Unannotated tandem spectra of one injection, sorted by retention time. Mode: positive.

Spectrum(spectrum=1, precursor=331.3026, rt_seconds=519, mz_array=[113.073, 117.074, 135.065, 149.063, 251.283, 273.240, 282.048, 290.294, 313.288, 314.233, 314.297, 322.071, 329.152, 329.192, 329.232, 329.316, 331.300], intensity_array=[482, 673, 765, 383, 538, 772, 787, 602, 652, 843, 978, 461, 525, 999, 432, 595, 943])

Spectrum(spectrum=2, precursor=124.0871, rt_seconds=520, mz_array=[123.092, 123.966, 124.046, 124.087, 124.144], intensity_array=[118, 20, 15, 999, 6])

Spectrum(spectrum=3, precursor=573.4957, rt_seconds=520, mz_array=[108.105, 123.117, 131.110, 154.092, 179.178, 263.062, 301.071, 342.859, 370.256, 407.363, 411.325, 498.372, 515.439, 515.484, 516.482, 541.397, 543.388, 571.043, 571.451, 571.501, 571.851, 573.496], intensity_array=[24, 26, 21, 24, 23, 28, 29, 21, 25, 23, 20, 23, 32, 21, 25, 21, 24, 24, 52, 48, 32, 999])

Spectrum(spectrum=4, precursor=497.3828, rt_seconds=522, mz_array=[125.092, 155.020, 187.150, 213.163, 221.197, 223.122, 247.308, 276.233, 281.088, 282.002, 341.211, 436.321, 475.410, 476.407, 480.232, 480.446, 494.473, 494.567, 495.351, 495.404, 495.567, 497.382], intensity_array=[57, 102, 52, 61, 65, 66, 57, 54, 66, 59, 49, 131, 136, 142, 47, 51, 73, 336, 61, 49, 181, 999])

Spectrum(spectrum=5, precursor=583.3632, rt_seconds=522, mz_array=[117.085, 117.112, 118.089, 135.006, 162.114, 167.108, 181.120, 241.158, 243.144, 291.208, 399.162, 399.180, 471.228, 474.261, 497.391, 500.197, 501.399, 568.517, 575.355, 580.422, 581.371, 583.360], intensity_array=[33, 52, 35, 34, 33, 70, 40, 50, 47, 33, 49, 38, 59, 47, 44, 37, 37, 31, 57, 58, 215, 999])

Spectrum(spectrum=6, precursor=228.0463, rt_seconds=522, mz_array=[90.975, 95.087, 152.972, 206.029, 206.989, 228.043], intensity_array=[151, 118, 132, 38, 125, 999])

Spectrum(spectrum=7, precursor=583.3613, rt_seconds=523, mz_array=[97.064, 115.111, 167.105, 285.213, 293.205, 308.246, 321.316, 326.683, 387.162, 395.226, 395.303, 399.161, 471.237, 472.244, 483.361, 563.428, 580.432, 581.319, 581.370, 581.448, 581.597, 583.364], intensity_array=[49, 69, 90, 49, 83, 67, 66, 54, 59, 58, 49, 79, 89, 93, 51, 59, 54, 53, 264, 74, 97, 999])

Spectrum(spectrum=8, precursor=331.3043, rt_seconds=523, mz_array=[95.017, 145.114, 149.060, 201.006, 215.171, 252.186, 253.218, 253.282, 291.234, 329.191, 329.230, 331.300], intensity_array=[219, 231, 238, 222, 284, 182, 287, 62, 302, 435, 601, 999])

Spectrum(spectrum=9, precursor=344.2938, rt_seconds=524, mz_array=[167.134, 230.153, 244.165, 264.108, 265.973, 269.188, 271.117, 272.200, 289.255, 312.236, 313.236, 314.144, 315.241, 327.205, 328.266, 329.266, 330.272, 342.179, 342.270, 342.312, 342.361, 344.296], intensity_array=[47, 35, 44, 58, 63, 47, 45, 40, 30, 35, 37, 24, 40, 23, 48, 69, 35, 34, 51, 47, 38, 999])

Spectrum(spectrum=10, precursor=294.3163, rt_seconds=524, mz_array=[83.033, 152.137, 153.054, 209.100, 219.173, 251.102, 252.181, 252.262, 278.208, 294.318], intensity_array=[166, 142, 80, 75, 191, 87, 18, 204, 59, 999])

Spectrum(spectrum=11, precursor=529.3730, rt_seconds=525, mz_array=[113.130, 169.158, 171.041, 183.205, 203.100, 251.045, 280.229, 287.107, 295.244, 315.202, 345.204, 413.337, 430.269, 455.322, 492.442, 495.446, 508.337, 511.399, 526.379, 527.415, 527.589, 529.370], intensity_array=[176, 197, 325, 209, 195, 235, 216, 354, 202, 176, 192, 204, 216, 178, 192, 178, 211, 301, 251, 415, 180, 999])

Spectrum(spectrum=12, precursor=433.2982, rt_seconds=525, mz_array=[123.120, 179.002, 180.980, 197.011, 210.991, 213.009, 214.998, 216.982, 229.003, 233.001, 247.013, 249.015, 267.095, 275.155, 293.177, 302.103, 393.368, 415.294, 431.265, 431.379, 431.448, 433.299], intensity_array=[36, 206, 56, 136, 67, 173, 38, 33, 175, 78, 141, 33, 39, 38, 34, 70, 36, 35, 102, 96, 37, 999])

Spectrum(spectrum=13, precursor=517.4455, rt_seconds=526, mz_array=[122.011, 123.010, 138.990, 153.002, 155.018, 171.012, 184.176, 206.115, 223.117, 239.122, 391.307, 392.296, 407.300, 475.398, 476.393, 476.414, 477.397, 514.404, 515.360, 515.400, 515.441, 517.440], intensity_array=[63, 79, 64, 145, 112, 262, 71, 109, 97, 267, 104, 85, 134, 752, 134, 155, 64, 70, 93, 138, 304, 999])

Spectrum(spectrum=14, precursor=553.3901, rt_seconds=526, mz_array=[109.101, 121.103, 133.085, 173.117, 207.036, 223.067, 280.263, 281.250, 281.306, 282.279, 283.282, 296.260, 297.262, 298.352, 355.076, 371.108, 535.521, 550.628, 551.385, 551.512, 551.634, 553.387], intensity_array=[103, 93, 105, 107, 92, 167, 210, 87, 103, 382, 209, 328, 116, 134, 270, 156, 288, 807, 161, 334, 742, 999])

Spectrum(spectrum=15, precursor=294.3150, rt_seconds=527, mz_array=[101.060, 107.084, 155.141, 158.967, 191.161, 203.092, 214.991, 219.010, 232.992, 249.272, 278.191, 292.135, 294.315], intensity_array=[177, 168, 238, 164, 152, 164, 77, 195, 77, 32, 184, 150, 999])

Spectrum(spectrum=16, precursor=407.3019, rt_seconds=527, mz_array=[142.169, 149.022, 151.028, 154.000, 155.023, 167.018, 171.013, 212.077, 224.134, 232.068, 237.226, 279.171, 297.258, 326.345, 338.247, 351.069, 379.357, 388.363, 391.346, 405.330, 405.371, 407.302], intensity_array=[243, 291, 468, 264, 343, 173, 665, 234, 322, 161, 158, 252, 203, 261, 291, 179, 149, 167, 413, 750, 282, 999])

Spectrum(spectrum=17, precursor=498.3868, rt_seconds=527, mz_array=[155.004, 187.072, 221.101, 227.108, 241.070, 256.260, 295.170, 337.288, 337.344, 391.297, 437.087, 453.296, 456.324, 459.456, 461.427, 466.475, 472.450, 475.132, 475.393, 495.380, 495.571, 498.386], intensity_array=[210, 199, 163, 196, 149, 171, 232, 210, 246, 155, 163, 193, 320, 237, 135, 202, 157, 212, 207, 155, 687, 999])

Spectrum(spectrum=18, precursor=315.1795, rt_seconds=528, mz_array=[187.098, 203.131, 248.940, 254.096, 255.121, 290.055, 295.137, 313.158, 313.232, 313.371], intensity_array=[550, 462, 550, 136, 421, 455, 353, 571, 999, 564])

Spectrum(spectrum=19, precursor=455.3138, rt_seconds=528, mz_array=[191.172, 225.188, 225.223, 226.036, 233.018, 249.011, 267.084, 271.070, 271.192, 281.086, 288.098, 303.090, 323.254, 355.265, 415.361, 416.275, 416.450, 419.396, 434.297, 435.308, 453.287, 455.314], intensity_array=[82, 52, 48, 59, 59, 87, 42, 67, 73, 46, 43, 52, 55, 44, 45, 53, 57, 115, 73, 82, 47, 999])

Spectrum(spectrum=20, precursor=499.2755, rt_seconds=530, mz_array=[83.084, 114.094, 129.054, 137.059, 178.163, 233.171, 239.104, 275.253, 277.269, 343.166, 438.410, 455.317, 455.348, 467.181, 475.399, 476.401, 477.388, 479.309, 497.268, 497.324, 497.383, 499.275], intensity_array=[18, 20, 16, 12, 13, 18, 20, 11, 18, 12, 13, 19, 21, 11, 40, 36, 11, 18, 14, 22, 262, 999])

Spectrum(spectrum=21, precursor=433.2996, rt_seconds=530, mz_array=[99.115, 141.162, 165.986, 179.001, 181.085, 181.985, 194.997, 197.012, 198.997, 205.084, 213.014, 216.997, 228.996, 230.002, 230.983, 233.002, 247.014, 248.013, 281.115, 317.107, 431.265, 433.298], intensity_array=[58, 171, 54, 149, 55, 76, 128, 165, 112, 55, 117, 83, 151, 79, 80, 125, 171, 102, 65, 56, 124, 999])

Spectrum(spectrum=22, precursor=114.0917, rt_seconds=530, mz_array=[77.037, 114.092], intensity_array=[101, 999])

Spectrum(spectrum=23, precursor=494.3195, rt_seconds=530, mz_array=[109.101, 171.013, 223.124, 239.112, 241.117, 253.044, 254.049, 271.054, 309.103, 327.122, 365.167, 366.174, 383.177, 421.230, 422.225, 455.314, 475.399, 476.401, 477.294, 477.400, 478.293, 479.297], intensity_array=[96, 200, 185, 126, 93, 999, 99, 160, 458, 82, 849, 197, 96, 401, 303, 150, 733, 397, 701, 120, 220, 84])

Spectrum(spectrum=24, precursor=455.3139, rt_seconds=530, mz_array=[135.103, 179.001, 214.990, 249.020, 271.190, 272.993, 279.170, 283.080, 315.146, 318.086, 356.119, 399.378, 417.383, 451.963, 453.357, 455.310], intensity_array=[55, 48, 65, 48, 49, 59, 70, 65, 54, 67, 42, 25, 48, 25, 60, 999])

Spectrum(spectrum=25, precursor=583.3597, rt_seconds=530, mz_array=[155.145, 171.003, 193.016, 246.224, 249.209, 269.248, 291.216, 307.185, 317.254, 329.211, 359.993, 456.300, 471.238, 514.370, 545.553, 547.521, 548.843, 567.392, 580.396, 581.337, 581.510, 583.358], intensity_array=[113, 122, 127, 96, 113, 106, 96, 107, 96, 97, 180, 115, 165, 177, 103, 143, 115, 147, 113, 96, 130, 999])

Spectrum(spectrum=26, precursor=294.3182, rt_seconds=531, mz_array=[101.055, 117.090, 158.959, 193.084, 203.089, 212.024, 252.142, 279.040, 294.317], intensity_array=[100, 110, 104, 86, 76, 57, 82, 77, 999])

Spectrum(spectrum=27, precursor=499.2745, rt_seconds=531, mz_array=[95.083, 103.075, 136.123, 147.053, 171.013, 173.018, 240.124, 265.059, 281.272, 323.254, 329.286, 335.300, 392.306, 450.432, 455.311, 456.269, 456.313, 463.348, 463.422, 475.403, 497.384, 499.275], intensity_array=[20, 22, 31, 22, 30, 18, 20, 18, 20, 22, 17, 17, 23, 30, 24, 25, 17, 22, 21, 42, 376, 999])

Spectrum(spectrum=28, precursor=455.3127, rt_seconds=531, mz_array=[131.015, 133.101, 147.027, 169.170, 189.129, 193.121, 303.301, 315.168, 316.156, 329.179, 341.294, 372.330, 394.408, 396.339, 404.449, 407.379, 413.282, 420.378, 437.447, 453.354, 453.444, 455.315], intensity_array=[54, 65, 48, 51, 64, 62, 69, 75, 41, 67, 90, 45, 51, 52, 56, 42, 50, 69, 46, 267, 61, 999])

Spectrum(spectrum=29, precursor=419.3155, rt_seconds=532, mz_array=[95.088, 143.108, 149.022, 161.138, 167.032, 169.037, 217.203, 275.162, 349.182, 355.272, 403.233, 405.346, 417.222, 417.258, 417.372, 417.426], intensity_array=[219, 217, 491, 254, 135, 91, 111, 126, 170, 31, 150, 282, 158, 126, 999, 109])

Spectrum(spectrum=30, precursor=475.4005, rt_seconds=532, mz_array=[121.015, 137.009, 153.006, 155.017, 156.021, 156.995, 158.994, 171.014, 172.015, 173.013, 221.105, 223.119, 224.121, 239.114, 240.113, 389.298, 391.307, 392.309, 407.301, 408.300, 473.391, 475.400], intensity_array=[17, 11, 39, 43, 22, 9, 8, 187, 34, 17, 9, 45, 8, 65, 12, 8, 26, 20, 36, 7, 24, 999])

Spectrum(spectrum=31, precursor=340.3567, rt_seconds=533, mz_array=[116.109, 163.074, 170.155, 227.087, 278.171, 282.280, 305.241, 309.244, 312.170, 340.358], intensity_array=[63, 31, 65, 42, 22, 39, 51, 31, 13, 999])

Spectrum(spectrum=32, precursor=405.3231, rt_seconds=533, mz_array=[101.071, 125.129, 137.012, 149.042, 153.003, 155.016, 167.054, 169.031, 170.035, 171.013, 172.018, 277.231, 299.059, 403.222, 403.284, 403.355, 405.323], intensity_array=[155, 144, 194, 135, 194, 224, 96, 611, 157, 828, 137, 214, 82, 87, 146, 516, 999])

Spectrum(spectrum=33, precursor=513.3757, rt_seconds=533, mz_array=[115.037, 155.139, 169.159, 171.015, 223.118, 239.116, 240.970, 254.251, 302.290, 391.311, 408.299, 431.421, 449.427, 464.476, 475.399, 476.449, 476.538, 495.445, 498.387, 511.361, 511.434, 513.375], intensity_array=[89, 90, 119, 182, 129, 135, 99, 98, 105, 75, 99, 107, 116, 134, 207, 101, 83, 128, 84, 626, 99, 999])

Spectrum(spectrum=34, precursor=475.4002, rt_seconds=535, mz_array=[104.985, 121.016, 137.009, 153.003, 154.003, 155.019, 171.014, 172.015, 173.011, 223.118, 224.121, 239.112, 240.117, 389.302, 391.303, 392.312, 407.303, 408.306, 457.389, 473.403, 473.449, 475.400], intensity_array=[7, 8, 24, 36, 14, 44, 218, 26, 10, 39, 24, 55, 13, 10, 47, 13, 36, 8, 14, 42, 7, 999])

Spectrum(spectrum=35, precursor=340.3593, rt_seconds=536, mz_array=[100.082, 125.098, 143.104, 211.206, 228.238, 290.114, 297.161, 297.296, 307.188, 335.656, 338.333, 338.395, 338.698, 340.357], intensity_array=[52, 36, 18, 35, 29, 48, 27, 49, 12, 23, 63, 23, 19, 999])

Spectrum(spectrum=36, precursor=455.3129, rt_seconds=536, mz_array=[101.061, 120.974, 138.982, 145.123, 166.098, 223.140, 282.278, 295.027, 309.338, 311.248, 319.331, 325.297, 329.171, 344.265, 385.309, 407.250, 419.398, 431.169, 437.428, 437.479, 453.206, 453.250], intensity_array=[510, 758, 715, 645, 510, 617, 574, 354, 524, 602, 347, 347, 574, 368, 602, 503, 468, 390, 999, 460, 638, 418])

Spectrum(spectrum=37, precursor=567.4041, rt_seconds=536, mz_array=[89.055, 152.997, 175.133, 185.127, 212.108, 223.059, 255.158, 268.920, 282.276, 297.081, 310.308, 355.065, 386.196, 407.315, 473.393, 497.376, 563.366, 564.606, 565.396, 565.565, 565.598, 567.400], intensity_array=[62, 59, 116, 49, 60, 54, 53, 48, 285, 61, 104, 51, 51, 76, 57, 84, 68, 87, 71, 273, 117, 999])

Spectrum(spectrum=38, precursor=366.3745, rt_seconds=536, mz_array=[96.092, 109.104, 113.062, 135.117, 165.078, 169.202, 181.092, 185.889, 191.179, 219.063, 223.199, 226.226, 258.213, 334.128, 347.325, 349.350, 350.076, 350.352, 350.376, 352.005, 364.363, 366.369], intensity_array=[107, 245, 92, 132, 82, 100, 158, 93, 153, 82, 120, 119, 145, 26, 60, 292, 128, 97, 82, 50, 113, 999])

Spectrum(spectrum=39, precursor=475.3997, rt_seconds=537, mz_array=[121.013, 137.012, 137.060, 153.004, 155.018, 156.003, 171.014, 171.138, 172.015, 173.006, 173.030, 223.118, 224.116, 225.115, 239.114, 240.113, 391.312, 392.306, 407.302, 473.394, 473.443, 475.400], intensity_array=[26, 17, 7, 25, 32, 7, 165, 8, 23, 10, 8, 38, 14, 13, 62, 8, 28, 8, 34, 17, 9, 999])

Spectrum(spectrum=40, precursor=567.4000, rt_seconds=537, mz_array=[81.032, 97.105, 125.085, 149.136, 175.131, 225.107, 228.147, 237.200, 239.114, 282.277, 295.212, 299.061, 309.325, 327.327, 371.224, 372.244, 385.197, 477.293, 498.391, 564.600, 565.569, 567.403], intensity_array=[48, 73, 54, 47, 62, 53, 54, 59, 63, 80, 51, 60, 62, 74, 50, 51, 84, 48, 62, 81, 231, 999])

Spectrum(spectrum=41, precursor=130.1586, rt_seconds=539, mz_array=[115.981, 130.161], intensity_array=[63, 999])

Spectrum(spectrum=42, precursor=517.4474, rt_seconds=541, mz_array=[110.104, 139.011, 153.005, 171.015, 173.016, 179.107, 223.066, 223.119, 224.119, 239.115, 241.104, 264.238, 265.264, 373.100, 391.301, 392.315, 475.398, 476.405, 477.405, 478.411, 515.446, 517.446], intensity_array=[113, 136, 137, 909, 176, 114, 101, 196, 116, 164, 147, 93, 147, 100, 275, 329, 999, 232, 107, 114, 220, 939])

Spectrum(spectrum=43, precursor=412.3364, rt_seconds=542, mz_array=[97.101, 134.106, 187.044, 210.091, 211.169, 233.189, 245.124, 253.100, 277.028, 299.271, 301.137, 311.159, 325.247, 339.300, 353.290, 355.332, 396.386, 410.316, 410.393, 412.338], intensity_array=[150, 186, 209, 207, 90, 157, 123, 108, 115, 200, 117, 52, 175, 119, 70, 135, 148, 294, 148, 999])

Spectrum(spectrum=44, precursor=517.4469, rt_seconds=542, mz_array=[75.067, 111.109, 121.015, 137.135, 171.013, 172.017, 221.084, 223.112, 225.043, 239.111, 255.975, 299.064, 300.060, 347.322, 391.316, 407.310, 475.398, 476.406, 478.406, 515.326, 515.387, 517.443], intensity_array=[131, 151, 211, 111, 612, 126, 104, 225, 98, 218, 121, 121, 130, 119, 114, 98, 737, 485, 159, 139, 172, 999])

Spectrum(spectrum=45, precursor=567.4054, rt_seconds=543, mz_array=[83.089, 119.085, 186.123, 209.120, 225.050, 282.273, 299.323, 310.309, 311.203, 311.316, 321.229, 355.064, 357.208, 368.258, 371.104, 371.219, 533.396, 549.525, 563.739, 564.612, 565.616, 567.404], intensity_array=[83, 105, 133, 81, 82, 136, 86, 90, 98, 95, 128, 104, 83, 114, 84, 285, 89, 139, 85, 200, 103, 999])

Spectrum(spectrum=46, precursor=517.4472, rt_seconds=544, mz_array=[137.009, 155.030, 171.016, 172.016, 183.169, 194.995, 207.153, 223.111, 239.105, 241.123, 247.013, 269.135, 298.265, 391.306, 475.396, 476.325, 476.404, 477.399, 514.388, 514.432, 515.409, 517.446], intensity_array=[65, 53, 441, 99, 57, 76, 92, 120, 101, 56, 79, 69, 68, 123, 827, 74, 265, 102, 95, 63, 91, 999])

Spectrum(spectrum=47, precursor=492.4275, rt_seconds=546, mz_array=[153.002, 155.015, 171.018, 206.098, 211.129, 223.118, 225.112, 239.114, 270.315, 277.228, 283.310, 294.189, 391.307, 416.367, 449.345, 475.400, 476.411, 477.393, 478.414, 489.407, 490.277, 490.422], intensity_array=[93, 86, 409, 79, 95, 213, 87, 91, 74, 95, 144, 86, 153, 119, 90, 999, 397, 236, 92, 74, 93, 75])

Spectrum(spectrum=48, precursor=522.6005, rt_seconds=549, mz_array=[85.102, 137.014, 157.013, 167.031, 187.095, 205.195, 225.151, 240.122, 242.129, 299.087, 300.073, 447.346, 449.055, 476.400, 483.351, 489.466, 503.479, 517.202, 519.436, 520.437, 520.769, 522.596], intensity_array=[149, 132, 113, 100, 106, 98, 109, 101, 100, 109, 123, 150, 124, 92, 118, 136, 95, 132, 233, 233, 92, 999])

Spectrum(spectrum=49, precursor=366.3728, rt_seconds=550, mz_array=[196.999, 217.151, 265.103, 310.325, 348.271, 363.887, 364.763, 366.371], intensity_array=[60, 63, 85, 56, 74, 32, 56, 999])

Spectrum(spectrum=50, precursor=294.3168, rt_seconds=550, mz_array=[115.113, 133.080, 135.083, 199.142, 202.164, 237.239, 277.206, 280.198, 294.313], intensity_array=[100, 158, 137, 46, 17, 80, 116, 39, 999])

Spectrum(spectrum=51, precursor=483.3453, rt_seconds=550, mz_array=[101.105, 109.102, 155.107, 167.112, 198.182, 200.111, 223.090, 231.138, 232.118, 269.217, 282.273, 283.277, 301.141, 333.305, 438.306, 447.423, 480.542, 481.170, 481.278, 481.384, 481.471, 483.347], intensity_array=[42, 109, 120, 77, 81, 109, 80, 69, 79, 55, 57, 128, 41, 77, 57, 49, 91, 82, 94, 92, 211, 999])

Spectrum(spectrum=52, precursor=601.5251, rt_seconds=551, mz_array=[99.076, 117.090, 117.108, 123.081, 141.090, 175.138, 179.001, 180.980, 181.084, 197.012, 233.125, 234.175, 244.167, 247.001, 261.025, 301.191, 317.184, 349.261, 416.311, 569.438, 599.508, 601.527], intensity_array=[69, 127, 64, 61, 57, 125, 69, 78, 68, 90, 80, 70, 58, 100, 67, 58, 61, 75, 57, 57, 60, 999])

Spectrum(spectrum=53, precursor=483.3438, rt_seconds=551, mz_array=[149.104, 172.009, 177.140, 183.211, 188.950, 223.062, 225.239, 226.222, 250.082, 251.247, 274.174, 298.076, 300.300, 303.180, 305.286, 353.282, 403.456, 407.411, 465.425, 481.265, 481.467, 483.345], intensity_array=[96, 76, 85, 86, 69, 72, 110, 82, 99, 85, 70, 55, 79, 75, 85, 54, 84, 95, 72, 71, 100, 999])

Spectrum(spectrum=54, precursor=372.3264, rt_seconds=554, mz_array=[217.197, 228.171, 230.154, 267.105, 268.256, 268.976, 284.996, 286.012, 340.268, 351.174, 355.077, 356.075, 356.295, 359.309, 370.187, 372.328], intensity_array=[74, 13, 92, 70, 33, 53, 27, 48, 44, 75, 66, 94, 82, 41, 114, 999])

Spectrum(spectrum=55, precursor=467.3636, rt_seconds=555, mz_array=[83.059, 101.061, 114.137, 135.124, 184.217, 240.229, 285.163, 287.007, 287.176, 288.171, 289.080, 296.340, 337.226, 396.182, 408.292, 447.783, 449.383, 452.431, 464.382, 465.305, 465.341, 467.364], intensity_array=[105, 61, 103, 32, 72, 53, 34, 60, 159, 29, 34, 88, 73, 13, 51, 20, 75, 44, 42, 89, 72, 999])

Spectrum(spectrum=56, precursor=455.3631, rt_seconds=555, mz_array=[117.092, 190.900, 220.215, 241.191, 273.164, 321.252, 346.345, 399.376, 401.421, 415.260, 436.428, 437.402, 452.500, 453.292, 453.372, 453.480, 455.366], intensity_array=[79, 125, 127, 146, 166, 124, 104, 142, 66, 88, 111, 84, 130, 53, 79, 96, 999])

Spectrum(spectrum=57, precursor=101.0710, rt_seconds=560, mz_array=[100.111, 100.709, 101.070], intensity_array=[198, 45, 999])

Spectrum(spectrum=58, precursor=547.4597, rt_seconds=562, mz_array=[85.065, 100.075, 101.070, 101.110, 102.071, 114.092, 159.033, 213.007, 231.018, 236.970, 260.206, 271.001, 275.138, 282.281, 329.197, 423.216, 474.332, 509.688, 512.867, 513.398, 513.859, 523.355], intensity_array=[124, 141, 999, 95, 155, 146, 138, 114, 103, 103, 126, 101, 97, 87, 94, 87, 91, 107, 150, 104, 103, 109])

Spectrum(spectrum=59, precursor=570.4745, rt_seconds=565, mz_array=[122.100, 123.092, 124.036, 124.088, 125.082, 126.076, 149.124, 151.153, 183.135, 265.188, 268.224, 297.085, 311.316, 375.046, 432.204, 445.136, 459.335, 469.379, 472.395, 513.374, 549.533, 556.135], intensity_array=[162, 246, 58, 999, 299, 55, 92, 68, 76, 70, 45, 44, 55, 56, 53, 45, 117, 49, 55, 59, 49, 59])

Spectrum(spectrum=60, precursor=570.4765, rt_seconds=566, mz_array=[89.062, 113.121, 122.093, 123.090, 124.087, 125.082, 126.068, 126.105, 126.127, 127.086, 230.003, 233.177, 267.264, 283.258, 299.057, 379.312, 408.294, 498.355, 506.308, 554.427, 568.411, 568.442], intensity_array=[40, 41, 40, 57, 999, 159, 108, 39, 40, 38, 31, 41, 37, 42, 39, 32, 44, 41, 37, 30, 38, 38])

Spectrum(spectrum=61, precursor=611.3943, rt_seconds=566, mz_array=[108.084, 118.099, 124.083, 163.104, 163.128, 164.119, 166.098, 166.133, 173.116, 184.216, 247.018, 283.283, 299.298, 355.071, 356.074, 356.181, 357.067, 570.307, 570.715, 609.339, 609.538, 611.397], intensity_array=[130, 136, 106, 190, 93, 106, 152, 134, 117, 118, 100, 101, 100, 98, 108, 100, 117, 115, 104, 101, 105, 999])

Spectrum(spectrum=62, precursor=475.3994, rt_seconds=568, mz_array=[113.000, 121.013, 137.008, 139.007, 153.002, 154.980, 155.019, 157.016, 171.014, 172.017, 206.118, 221.102, 223.115, 239.114, 240.111, 279.214, 296.214, 391.300, 391.398, 407.309, 437.189, 475.400], intensity_array=[29, 27, 95, 25, 56, 23, 119, 41, 307, 30, 24, 29, 32, 87, 23, 24, 24, 44, 26, 21, 22, 999])

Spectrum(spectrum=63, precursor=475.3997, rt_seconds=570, mz_array=[96.089, 99.124, 113.001, 115.966, 121.011, 122.016, 137.012, 139.024, 153.001, 155.020, 156.020, 171.016, 171.039, 172.019, 184.877, 223.119, 239.114, 391.309, 393.309, 472.383, 473.435, 475.403], intensity_array=[24, 32, 65, 28, 22, 24, 72, 27, 43, 73, 27, 346, 44, 32, 22, 73, 199, 78, 38, 40, 60, 999])

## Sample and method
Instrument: maXis
Sample: run type: blank; method: C18 reverse phase, ESI positive, maXis
Data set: Shiseido skin samples
Keywords: skin, beauty products
